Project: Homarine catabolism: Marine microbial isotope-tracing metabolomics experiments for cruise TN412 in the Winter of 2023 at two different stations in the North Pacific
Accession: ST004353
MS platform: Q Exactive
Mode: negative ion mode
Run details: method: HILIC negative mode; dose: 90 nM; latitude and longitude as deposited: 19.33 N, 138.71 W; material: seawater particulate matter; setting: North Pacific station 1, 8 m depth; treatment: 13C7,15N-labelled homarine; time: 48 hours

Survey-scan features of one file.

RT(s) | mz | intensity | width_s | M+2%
630 | 106.040 | 1.6e6 | 4 | -
630 | 92.927 | 1.2e6 | 27 | -
631 | 94.924 | 8.2e5 | 24 | -
633 | 129.892 | 3.4e5 | 11 | -
634 | 131.889 | 3.5e5 | 23 | -
639 | 61.987 | 1.0e6 | 11 | -
644 | 106.040 | 1.5e6 | 4 | -
644 | 83.024 | 3.4e5 | 4 | -
655 | 94.924 | 3.7e5 | 6 | -
660 | 94.924 | 3.4e5 | 7 | -
666 | 106.040 | 1.6e6 | 5 | -
666 | 83.024 | 3.3e5 | 4 | -
669 | 245.043 | 4.0e5 | 9 | -
679 | 70.945 | 1.4e6 | 18 | -
679 | 72.942 | 1.3e6 | 18 | -
680 | 61.987 | 6.8e6 | 23 | 1
683 | 184.007 | 3.7e5 | 25 | -
685 | 96.969 | 4.6e6 | 45 | 39
686 | 130.888 | 6.1e6 | 5 | 42
686 | 128.891 | 5.3e6 | 5 | -
686 | 146.866 | 4.4e5 | 4 | -
686 | 134.883 | 4.1e5 | 6 | 29
686 | 144.869 | 3.7e5 | 4 | -
687 | 94.924 | 7.4e5 | 7 | -
687 | 155.910 | 7.1e5 | 5 | 81
687 | 110.925 | 4.2e5 | 7 | 77
687 | 88.003 | 3.2e5 | 10 | -
688 | 134.894 | 4.0e5 | 7 | -
688 | 115.003 | 3.4e5 | 11 | -
689 | 129.018 | 4.2e5 | 8 | -
695 | 80.964 | 3.4e5 | 33 | -
701 | 166.054 | 4.5e5 | 211 | -
702 | 95.979 | 4.1e5 | 15 | -
703 | 94.980 | 8.4e6 | 15 | -
703 | 172.957 | 2.5e6 | 10 | -
703 | 154.947 | 1.0e6 | 11 | -
703 | 208.934 | 5.4e5 | 10 | -
704 | 76.969 | 1.1e6 | 15 | -
705 | 115.003 | 1.0e6 | 10 | -
706 | 124.006 | 1.3e6 | 12 | -
709 | 128.032 | 1.2e6 | 13 | -
723 | 106.040 | 1.6e6 | 11 | -
723 | 83.024 | 3.3e5 | 11 | -
724 | 267.073 | 6.5e6 | 10 | 2
730 | 61.001 | 4.0e5 | 64 | -
731 | 61.987 | 1.7e6 | 12 | -
732 | 341.109 | 6.9e5 | 12 | -
733 | 106.040 | 1.7e6 | 5 | -
733 | 109.040 | 4.0e5 | 6 | -
733 | 107.035 | 3.2e5 | 5 | -
737 | 121.029 | 6.6e5 | 19 | -
737 | 80.964 | 4.1e5 | 23 | -
738 | 165.019 | 1.6e6 | 17 | -
740 | 106.040 | 1.5e6 | 8 | -
740 | 83.024 | 4.0e5 | 7 | -
740 | 90.970 | 3.3e5 | 57 | -
742 | 61.987 | 1.6e6 | 18 | -
745 | 132.983 | 3.1e5 | 31 | -
752 | 104.034 | 3.7e5 | 7 | -
752 | 90.970 | 3.2e5 | 4 | -
753 | 74.993 | 7.4e5 | 83 | -
756 | 61.987 | 1.4e6 | 4 | -
756 | 90.970 | 3.3e5 | 7 | -
759 | 106.040 | 1.5e6 | 5 | -
759 | 107.035 | 3.4e5 | 4 | -
763 | 61.987 | 1.5e6 | 13 | -
764 | 106.040 | 1.2e6 | 5 | -
766 | 146.045 | 2.6e6 | 9 | 6
766 | 128.034 | 4.5e5 | 7 | -
766 | 80.964 | 4.3e5 | 19 | -
766 | 147.042 | 3.6e5 | 9 | -
767 | 102.055 | 3.5e5 | 11 | -
771 | 106.040 | 1.1e6 | 6 | -
773 | 317.055 | 3.5e5 | 11 | -
777 | 61.987 | 1.4e6 | 16 | -
779 | 106.040 | 1.7e6 | 5 | -
779 | 109.040 | 4.6e5 | 5 | -
779 | 83.024 | 4.6e5 | 5 | -
779 | 91.029 | 3.1e5 | 5 | -
780 | 90.970 | 3.8e5 | 37 | -
780 | 107.035 | 3.5e5 | 5 | -
783 | 132.029 | 4.5e5 | 9 | -
784 | 80.964 | 3.7e5 | 15 | -
789 | 132.983 | 3.3e5 | 27 | -
792 | 61.987 | 1.2e6 | 7 | -
794 | 80.964 | 3.7e5 | 16 | -
794 | 61.001 | 3.1e5 | 7 | -
797 | 61.987 | 1.4e6 | 7 | -
798 | 83.024 | 5.7e5 | 4 | -
800 | 90.970 | 3.4e5 | 11 | -
802 | 74.993 | 7.9e5 | 49 | -
805 | 117.018 | 5.5e5 | 9 | -
810 | 106.040 | 1.7e6 | 4 | -
810 | 109.040 | 4.2e5 | 5 | -
810 | 83.024 | 3.7e5 | 4 | -
810 | 107.035 | 3.7e5 | 5 | -
812 | 80.964 | 3.3e5 | 10 | -
813 | 61.987 | 1.2e6 | 9 | -
821 | 106.040 | 1.1e6 | 4 | -
821 | 109.040 | 3.6e5 | 4 | -
821 | 83.024 | 3.6e5 | 4 | -
826 | 90.970 | 3.5e5 | 6 | -
829 | 74.993 | 8.1e5 | 10 | -
830 | 132.983 | 3.6e5 | 25 | -
833 | 90.970 | 3.8e5 | 7 | -
836 | 80.964 | 3.6e5 | 21 | -
837 | 175.024 | 3.7e5 | 9 | -
838 | 61.987 | 1.2e6 | 21 | -
839 | 74.993 | 8.0e5 | 12 | -
844 | 165.019 | 5.6e5 | 10 | -
847 | 133.013 | 7.9e5 | 10 | -
847 | 132.983 | 3.6e5 | 9 | -
850 | 74.993 | 8.1e5 | 21 | -
854 | 61.987 | 1.2e6 | 7 | -
856 | 90.970 | 4.0e5 | 11 | -
857 | 132.983 | 3.9e5 | 28 | -
860 | 106.040 | 6.6e5 | 10 | -
868 | 61.987 | 1.3e6 | 14 | -
869 | 74.993 | 8.2e5 | 29 | -
869 | 106.040 | 4.0e5 | 3 | -
869 | 90.970 | 3.9e5 | 9 | -
873 | 106.040 | 4.6e5 | 7 | -
883 | 106.040 | 8.5e5 | 7 | -
883 | 90.970 | 3.8e5 | 11 | -
883 | 61.987 | 1.3e6 | 14 | -
887 | 132.983 | 3.5e5 | 19 | -
891 | 90.970 | 3.9e5 | 13 | -
895 | 74.993 | 7.3e5 | 7 | -
898 | 116.928 | 5.3e5 | 95 | -
901 | 212.075 | 3.9e7 | 721 | -
902 | 97.958 | 2.9e6 | 5 | -
902 | 118.941 | 3.8e5 | 6 | -
903 | 61.001 | 7.3e5 | 18 | -
906 | 214.071 | 1.8e6 | 714 | -
906 | 100.959 | 6.0e5 | 16 | -
906 | 316.861 | 6.0e5 | 16 | -
906 | 226.904 | 4.4e5 | 5 | -
906 | 213.073 | 3.8e5 | 6 | -
907 | 96.959 | 1.1e9 | 18 | 5
907 | 194.927 | 1.7e8 | 18 | 9
907 | 314.865 | 2.1e6 | 20 | -
907 | 81.952 | 5.1e5 | 19 | -
907 | 330.842 | 3.9e5 | 21 | -
907 | 198.919 | 3.4e5 | 17 | -
908 | 97.958 | 9.3e6 | 18 | -
908 | 79.956 | 5.6e6 | 18 | -
908 | 505.857 | 6.5e5 | 6 | -
909 | 195.927 | 2.7e6 | 18 | -
909 | 216.909 | 1.4e6 | 25 | -
909 | 292.895 | 1.2e6 | 11 | -
909 | 176.916 | 1.8e6 | 18 | -
909 | 80.964 | 6.0e5 | 97 | -
910 | 96.712 | 8.3e5 | 9 | -
910 | 315.865 | 4.8e5 | 18 | -
911 | 96.941 | 2.2e6 | 19 | -
911 | 123.893 | 3.6e5 | 14 | -
913 | 96.909 | 8.3e5 | 15 | -
914 | 96.977 | 1.3e6 | 15 | -
915 | 97.206 | 1.1e6 | 15 | -
915 | 96.713 | 1.0e6 | 7 | -
915 | 61.115 | 3.9e5 | 25 | -
919 | 216.897 | 5.2e5 | 28 | -
920 | 61.995 | 7.5e6 | 552 | -
921 | 248.973 | 1.3e7 | 282 | -
922 | 136.939 | 6.8e5 | 35 | -
922 | 61.001 | 5.8e5 | 13 | -
923 | 61.996 | 8.3e5 | 31 | -
924 | 96.712 | 4.8e5 | 6 | -
924 | 118.941 | 5.0e5 | 20 | -
925 | 103.998 | 7.2e5 | 40 | -
926 | 62.996 | 5.7e6 | 773 | -
927 | 61.987 | 1.7e6 | 37 | -
928 | 213.078 | 3.9e6 | 812 | -
929 | 106.040 | 3.9e5 | 7 | -
937 | 61.987 | 1.2e6 | 6 | -
945 | 88.987 | 1.6e6 | 11 | -
945 | 74.993 | 4.2e5 | 26 | -
946 | 61.987 | 1.1e6 | 62 | -
964 | 74.993 | 5.1e5 | 14 | -
965 | 106.040 | 4.4e5 | 4 | -
969 | 74.993 | 5.5e5 | 4 | -
977 | 90.970 | 3.2e5 | 13 | -
979 | 106.040 | 4.9e5 | 4 | -
989 | 90.970 | 3.3e5 | 9 | -
990 | 74.993 | 6.0e5 | 20 | -
994 | 94.980 | 6.7e5 | 96 | -
994 | 74.993 | 6.1e5 | 4 | -
997 | 106.040 | 6.0e5 | 7 | -
998 | 61.001 | 3.2e5 | 6 | -
1005 | 90.970 | 3.4e5 | 8 | -
1009 | 61.987 | 8.9e5 | 9 | -
1011 | 90.970 | 3.9e5 | 5 | -
1017 | 90.970 | 3.6e5 | 7 | -
1019 | 106.040 | 3.5e5 | 4 | -
1021 | 90.970 | 3.9e5 | 8 | -
1033 | 61.987 | 8.8e5 | 20 | -
1034 | 106.040 | 7.8e5 | 4 | -
1038 | 116.928 | 1.3e6 | 66 | -
1041 | 90.970 | 3.8e5 | 13 | -
1043 | 106.040 | 8.7e5 | 4 | -
1043 | 80.964 | 4.0e5 | 107 | -
1047 | 90.970 | 3.9e5 | 9 | -
1049 | 74.993 | 7.5e5 | 67 | -
1050 | 94.980 | 6.5e5 | 20 | -
1053 | 90.970 | 4.4e5 | 8 | -
1054 | 80.964 | 4.3e5 | 17 | -
1054 | 61.001 | 3.7e5 | 18 | -
1054 | 209.009 | 3.6e5 | 10 | -
1057 | 106.040 | 3.4e5 | 8 | -
1060 | 61.987 | 9.5e5 | 28 | -
1063 | 94.992 | 3.3e5 | 27 | -
1064 | 74.993 | 7.3e5 | 42 | -
1065 | 106.040 | 5.0e5 | 6 | -
1068 | 116.928 | 1.9e6 | 17 | -
1068 | 94.980 | 5.9e5 | 29 | -
1070 | 80.964 | 3.5e5 | 4 | -
1071 | 61.987 | 9.9e5 | 19 | -
1071 | 90.970 | 4.3e5 | 20 | -
1082 | 90.970 | 4.2e5 | 7 | -
1085 | 61.001 | 3.6e5 | 36 | -
1086 | 94.992 | 3.3e5 | 17 | -
1088 | 90.970 | 3.8e5 | 4 | -
1088 | 112.936 | 3.5e5 | 13 | -
1088 | 80.964 | 3.3e5 | 40 | -
1089 | 61.987 | 9.9e5 | 50 | -
1098 | 90.970 | 4.1e5 | 10 | -
1100 | 94.992 | 3.8e5 | 19 | -
1101 | 90.970 | 4.4e5 | 4 | -
1106 | 74.993 | 7.3e5 | 38 | -
1110 | 106.040 | 6.1e5 | 3 | -
1113 | 90.970 | 4.2e5 | 12 | -
1117 | 94.992 | 4.1e5 | 13 | -
1127 | 94.992 | 4.3e5 | 8 | -
1130 | 94.992 | 4.2e5 | 7 | -
1132 | 106.040 | 4.6e5 | 7 | -
1133 | 90.970 | 4.0e5 | 5 | -
1134 | 135.944 | 5.1e5 | 70 | -
1137 | 61.987 | 9.4e5 | 22 | -
1137 | 90.970 | 4.4e5 | 12 | -
1137 | 94.992 | 4.4e5 | 14 | -
1149 | 106.040 | 3.2e5 | 9 | -
1150 | 238.892 | 2.6e6 | 11 | -
1150 | 94.992 | 4.1e5 | 5 | -
1150 | 90.970 | 3.7e5 | 8 | -
1151 | 158.925 | 4.8e5 | 11 | -
1152 | 118.941 | 6.3e5 | 12 | -
1160 | 74.993 | 7.1e5 | 21 | -
1161 | 90.970 | 4.6e5 | 8 | -
1164 | 61.987 | 8.7e5 | 23 | -
1164 | 94.980 | 5.1e5 | 11 | -
1165 | 90.970 | 4.2e5 | 4 | -
1166 | 106.040 | 7.8e5 | 6 | -
1168 | 90.970 | 4.3e5 | 4 | -
1170 | 74.993 | 7.4e5 | 8 | -
1173 | 116.928 | 7.7e5 | 10 | -
1173 | 90.970 | 4.6e5 | 8 | -
1174 | 74.993 | 7.3e5 | 15 | -
1175 | 132.983 | 3.2e5 | 30 | -
1177 | 94.979 | 5.3e5 | 9 | -
1178 | 90.970 | 4.5e5 | 7 | -
1179 | 61.987 | 6.8e5 | 5 | -
1184 | 116.928 | 6.5e5 | 13 | -
1185 | 61.987 | 7.2e5 | 8 | -
1192 | 94.980 | 4.9e5 | 4 | -
1193 | 116.928 | 6.1e5 | 8 | -
1193 | 109.040 | 3.6e5 | 19 | -
1194 | 61.987 | 7.3e5 | 8 | -
1194 | 90.970 | 4.4e5 | 5 | -
1194 | 80.964 | 3.8e5 | 126 | -
1195 | 106.040 | 1.3e6 | 16 | -
1195 | 94.980 | 4.9e5 | 8 | -
1195 | 107.035 | 3.2e5 | 15 | -
1198 | 90.970 | 4.7e5 | 20 | -
1198 | 96.959 | 3.5e5 | 57 | -
1201 | 61.987 | 7.3e5 | 6 | -
1210 | 61.987 | 7.1e5 | 8 | -
1213 | 61.987 | 8.7e5 | 6 | -
1213 | 74.993 | 7.8e5 | 31 | -
1213 | 61.001 | 4.8e5 | 49 | -
1218 | 94.979 | 4.6e5 | 5 | -
1220 | 61.987 | 6.5e5 | 5 | -
1221 | 74.993 | 7.7e5 | 19 | -
1222 | 90.970 | 4.4e5 | 13 | -
1227 | 94.980 | 4.7e5 | 12 | -
1232 | 61.987 | 7.5e5 | 11 | -
1238 | 61.987 | 7.1e5 | 6 | -
1244 | 106.040 | 2.0e6 | 4 | -
1244 | 83.024 | 7.1e5 | 4 | -
1244 | 61.987 | 7.1e5 | 5 | -
1244 | 109.040 | 6.6e5 | 4 | -
1244 | 107.035 | 5.5e5 | 4 | -
1244 | 90.970 | 5.0e5 | 17 | -
1244 | 91.029 | 4.3e5 | 4 | -
1244 | 80.964 | 3.8e5 | 56 | -
1244 | 132.056 | 3.4e5 | 4 | -
1245 | 94.980 | 4.7e5 | 42 | -
1246 | 116.928 | 5.8e5 | 28 | -
1252 | 61.987 | 7.7e5 | 8 | -
1252 | 106.040 | 6.4e5 | 6 | -
1252 | 83.024 | 3.4e5 | 6 | -
1253 | 90.970 | 5.0e5 | 11 | -
1255 | 135.944 | 5.0e5 | 28 | -
1259 | 116.928 | 5.7e5 | 13 | -
1262 | 90.970 | 4.4e5 | 7 | -
1267 | 61.987 | 7.7e5 | 6 | -
1270 | 74.993 | 7.5e5 | 42 | -
1270 | 90.970 | 4.6e5 | 11 | -
1272 | 116.928 | 5.1e5 | 103 | -
1277 | 106.040 | 4.6e5 | 19 | -
1281 | 90.970 | 4.6e5 | 8 | -
1284 | 61.987 | 7.2e5 | 30 | -
1288 | 106.040 | 4.6e5 | 5 | -
1295 | 90.970 | 4.5e5 | 15 | -
1300 | 90.970 | 4.3e5 | 4 | -
1301 | 94.980 | 3.9e5 | 9 | -
1308 | 61.987 | 6.4e5 | 19 | -
1309 | 94.980 | 4.3e5 | 7 | -
1313 | 135.944 | 5.5e5 | 102 | -
1318 | 74.993 | 7.4e5 | 54 | -
1318 | 94.980 | 4.0e5 | 8 | -
1326 | 106.040 | 9.6e5 | 4 | -
1334 | 80.964 | 3.2e5 | 22 | -
1337 | 94.980 | 4.2e5 | 20 | -
1339 | 106.040 | 1.2e6 | 10 | -
1339 | 107.035 | 3.5e5 | 10 | -
1339 | 109.040 | 3.4e5 | 10 | -
1339 | 83.024 | 3.3e5 | 4 | -
1341 | 61.987 | 7.1e5 | 8 | -
1341 | 90.970 | 4.9e5 | 44 | -
1357 | 80.964 | 3.5e5 | 17 | -
1358 | 61.987 | 6.0e5 | 19 | -
1363 | 94.980 | 4.0e5 | 16 | -
1371 | 135.944 | 4.5e5 | 29 | -
1371 | 80.964 | 3.8e5 | 12 | -
1380 | 80.964 | 5.0e5 | 16 | -
1381 | 61.987 | 6.1e5 | 8 | -
1381 | 94.980 | 3.9e5 | 26 | -
1382 | 109.040 | 5.4e5 | 10 | -
1386 | 109.040 | 6.1e5 | 15 | -
1386 | 83.024 | 5.3e5 | 28 | -
1391 | 132.983 | 3.7e5 | 86 | -
1395 | 74.993 | 1.2e6 | 86 | -
1395 | 90.970 | 7.6e5 | 78 | -
1395 | 94.979 | 3.3e5 | 9 | -
1401 | 80.964 | 3.4e5 | 11 | -
1402 | 61.987 | 4.8e5 | 7 | -
1410 | 61.001 | 3.2e5 | 23 | -
1412 | 122.035 | 3.8e5 | 10 | -
1413 | 136.051 | 3.3e5 | 13 | -
1417 | 61.987 | 6.1e5 | 12 | -
1418 | 94.992 | 1.4e6 | 102 | -
1421 | 122.035 | 5.9e5 | 9 | -
1422 | 248.973 | 9.4e6 | 4 | -
1422 | 61.987 | 3.4e6 | 4 | -
1422 | 116.928 | 1.6e6 | 4 | -
1422 | 122.967 | 1.3e6 | 4 | -
1422 | 96.959 | 9.3e5 | 4 | -
1422 | 166.957 | 6.7e5 | 4 | -
1422 | 98.024 | 5.1e5 | 8 | -
1422 | 94.980 | 4.7e5 | 26 | -
1422 | 134.035 | 3.6e5 | 10 | -
1422 | 144.975 | 3.3e5 | 4 | -
1425 | 122.035 | 5.2e5 | 5 | -
1427 | 86.024 | 3.4e5 | 20 | -
1431 | 82.029 | 4.9e5 | 13 | -
1434 | 86.024 | 5.7e5 | 6 | -
1435 | 125.035 | 5.5e5 | 21 | -
1435 | 140.965 | 3.3e5 | 170 | -
1437 | 96.987 | 7.3e5 | 5 | -
1439 | 80.964 | 5.3e5 | 55 | -
1440 | 180.958 | 3.5e5 | 22 | -
1444 | 246.930 | 3.3e5 | 13 | -
1445 | 61.001 | 5.0e5 | 13 | -
1446 | 336.889 | 3.4e5 | 13 | -
1446 | 303.903 | 3.3e5 | 14 | -
1448 | 106.040 | 3.1e6 | 32 | -
1448 | 95.024 | 8.2e5 | 26 | -
1448 | 462.851 | 3.9e5 | 16 | -
1449 | 83.024 | 3.4e6 | 24 | -
1449 | 356.886 | 5.0e5 | 13 | -
1452 | 61.987 | 9.5e5 | 9 | -
1453 | 163.963 | 9.6e5 | 41 | -
1453 | 164.964 | 7.8e5 | 40 | -
1453 | 167.960 | 4.2e5 | 33 | -
1453 | 313.918 | 3.1e5 | 22 | -
1454 | 106.040 | 3.5e6 | 5 | -
1454 | 123.019 | 4.9e5 | 4 | -
1454 | 120.056 | 3.9e5 | 47 | -
1454 | 121.051 | 3.3e5 | 14 | -
1455 | 614.802 | 8.2e5 | 31 | -
1456 | 96.987 | 3.8e6 | 45 | -
1456 | 442.865 | 8.3e5 | 30 | -
1456 | 160.051 | 3.1e5 | 11 | -
1457 | 188.939 | 2.6e7 | 43 | -
1457 | 190.943 | 3.7e5 | 41 | -
1458 | 106.040 | 5.4e6 | 4 | -
1458 | 68.013 | 5.0e6 | 19 | -
1458 | 666.783 | 1.0e6 | 23 | -
1458 | 108.019 | 8.9e5 | 15 | -
1458 | 118.040 | 5.0e5 | 14 | -
